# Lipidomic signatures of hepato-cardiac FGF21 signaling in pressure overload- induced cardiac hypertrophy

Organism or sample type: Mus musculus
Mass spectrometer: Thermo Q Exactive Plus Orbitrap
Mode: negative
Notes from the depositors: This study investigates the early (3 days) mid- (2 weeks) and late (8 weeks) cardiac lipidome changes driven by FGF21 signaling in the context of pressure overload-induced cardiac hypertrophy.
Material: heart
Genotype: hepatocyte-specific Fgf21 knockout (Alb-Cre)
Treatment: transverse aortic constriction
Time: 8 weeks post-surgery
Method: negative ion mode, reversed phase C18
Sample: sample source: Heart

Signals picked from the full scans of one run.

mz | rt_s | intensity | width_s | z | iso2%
169.0858 | 37 | 6.1e4 | 10 | - | -
150.8883 | 39 | 3.1e5 | 12 | - | -
163.8864 | 39 | 2.8e5 | 12 | - | -
218.8772 | 39 | 2.5e5 | 10 | - | -
224.8797 | 39 | 2.5e5 | 24 | - | -
274.9568 | 39 | 1.8e5 | 6 | - | -
346.0562 | 39 | 7.4e4 | 12 | - | -
306.9096 | 39 | 7.3e4 | 12 | - | -
180.8893 | 39 | 7.2e4 | 26 | - | -
176.9293 | 39 | 6.6e4 | 9 | - | -
243.9529 | 39 | 5.9e4 | 21 | - | -
307.9074 | 40 | 1.5e5 | 10 | - | -
273.9598 | 40 | 1.2e5 | 7 | - | -
248.8256 | 41 | 3.6e5 | 37 | - | -
240.9111 | 41 | 2.0e5 | 37 | - | -
202.8563 | 41 | 2.0e5 | 37 | - | -
192.9579 | 41 | 1.7e5 | 14 | - | -
201.8486 | 41 | 7.5e4 | 12 | - | -
314.8691 | 41 | 6.9e4 | 18 | - | -
306.9396 | 42 | 1.6e5 | 8 | - | -
324.8978 | 42 | 1.1e5 | 8 | - | -
209.1540 | 42 | 7.7e4 | 3 | - | -
167.1065 | 42 | 7.6e4 | 4 | - | -
193.0861 | 43 | 6.3e4 | 4 | - | -
341.8878 | 44 | 8.7e4 | 8 | - | -
223.1698 | 44 | 7.5e4 | 3 | - | -
223.1334 | 44 | 7.2e4 | 3 | - | -
242.8163 | 44 | 6.6e4 | 21 | - | -
396.0992 | 45 | 4.0e5 | 3 | - | -
159.9744 | 45 | 3.4e5 | 8 | - | -
471.0562 | 45 | 2.5e5 | 3 | - | -
563.0585 | 45 | 2.5e5 | 5 | - | -
560.0591 | 45 | 2.0e5 | 3 | - | -
267.1967 | 45 | 1.7e5 | 3 | - | -
237.1128 | 45 | 1.7e5 | 3 | - | -
561.0585 | 45 | 1.6e5 | 3 | - | -
469.0554 | 45 | 1.5e5 | 3 | - | -
557.0609 | 45 | 1.4e5 | 3 | - | -
465.0576 | 45 | 1.3e5 | 3 | - | -
244.9038 | 45 | 1.2e5 | 23 | - | -
421.1559 | 45 | 1.2e5 | 3 | - | -
367.0041 | 45 | 9.9e4 | 5 | - | -
156.0653 | 45 | 8.5e4 | 5 | - | -
206.9878 | 45 | 7.5e4 | 21 | - | -
214.8586 | 45 | 6.9e4 | 18 | - | -
158.0810 | 46 | 2.9e5 | 44 | - | -
197.8513 | 46 | 7.0e4 | 15 | - | -
306.8681 | 46 | 6.7e4 | 17 | - | -
239.0670 | 47 | 2.4e5 | 5 | - | -
244.8969 | 47 | 2.4e5 | 6 | - | -
243.1964 | 47 | 1.4e5 | 3 | - | -
230.9883 | 47 | 7.4e4 | 17 | - | -
209.8799 | 47 | 7.0e4 | 11 | - | -
313.2388 | 48 | 1.2e5 | 4 | - | -
245.8242 | 48 | 3.9e5 | 37 | - | -
333.8566 | 48 | 3.7e5 | 35 | - | -
279.1637 | 48 | 1.8e5 | 4 | - | -
174.9550 | 48 | 1.5e5 | 164 | - | -
194.0813 | 48 | 1.1e5 | 7 | - | -
190.8583 | 48 | 1.1e5 | 13 | - | -
309.1747 | 48 | 1.0e5 | 3 | - | -
225.1855 | 48 | 7.2e4 | 5 | - | -
161.8928 | 49 | 4.0e5 | 3 | - | -
311.1638 | 49 | 2.5e5 | 5 | - | -
209.9483 | 49 | 1.2e5 | 17 | - | -
192.8554 | 49 | 8.7e4 | 13 | - | -
341.8881 | 49 | 6.8e4 | 4 | - | -
243.9058 | 50 | 2.9e5 | 25 | - | -
421.2274 | 50 | 1.3e5 | 4 | - | -
586.3157 | 50 | 3.4e5 | 5 | 1 | -
269.2125 | 50 | 1.4e5 | 4 | - | -
171.8842 | 50 | 1.2e5 | 28 | - | -
353.2010 | 50 | 1.1e5 | 6 | - | -
251.2016 | 51 | 1.8e5 | 3 | - | -
208.8484 | 51 | 6.8e4 | 13 | - | -
264.9908 | 51 | 6.1e4 | 45 | - | -
330.8576 | 52 | 2.9e5 | 24 | - | -
239.1651 | 52 | 1.5e5 | 4 | - | -
447.1618 | 52 | 1.4e5 | 4 | - | -
484.3284 | 53 | 2.8e5 | 4 | - | -
562.3155 | 53 | 1.7e5 | 5 | - | -
293.1796 | 54 | 1.7e5 | 5 | - | -
315.2544 | 54 | 6.8e4 | 5 | - | -
233.1543 | 55 | 3.7e5 | 7 | 1 | -
552.3102 | 55 | 2.5e5 | 3 | 1 | -
726.3102 | 55 | 1.4e5 | 3 | - | -
611.1912 | 56 | 1.7e5 | 5 | - | -
512.2993 | 56 | 1.2e5 | 6 | - | -
610.1937 | 56 | 1.1e5 | 7 | - | -
367.2165 | 56 | 8.2e4 | 3 | - | -
576.2434 | 56 | 6.5e4 | 5 | - | -
640.3263 | 57 | 1.5e5 | 3 | - | -
673.2077 | 57 | 7.1e4 | 3 | - | -
271.2282 | 58 | 3.4e5 | 4 | 1 | -
460.3285 | 58 | 1.1e5 | 4 | - | -
161.8928 | 59 | 3.8e5 | 15 | - | -
538.3154 | 59 | 3.7e5 | 4 | 1 | -
859.5882 | 59 | 1.4e5 | 11 | 1 | 30
241.1807 | 59 | 7.9e4 | 4 | - | -
504.2999 | 59 | 6.5e4 | 5 | - | -
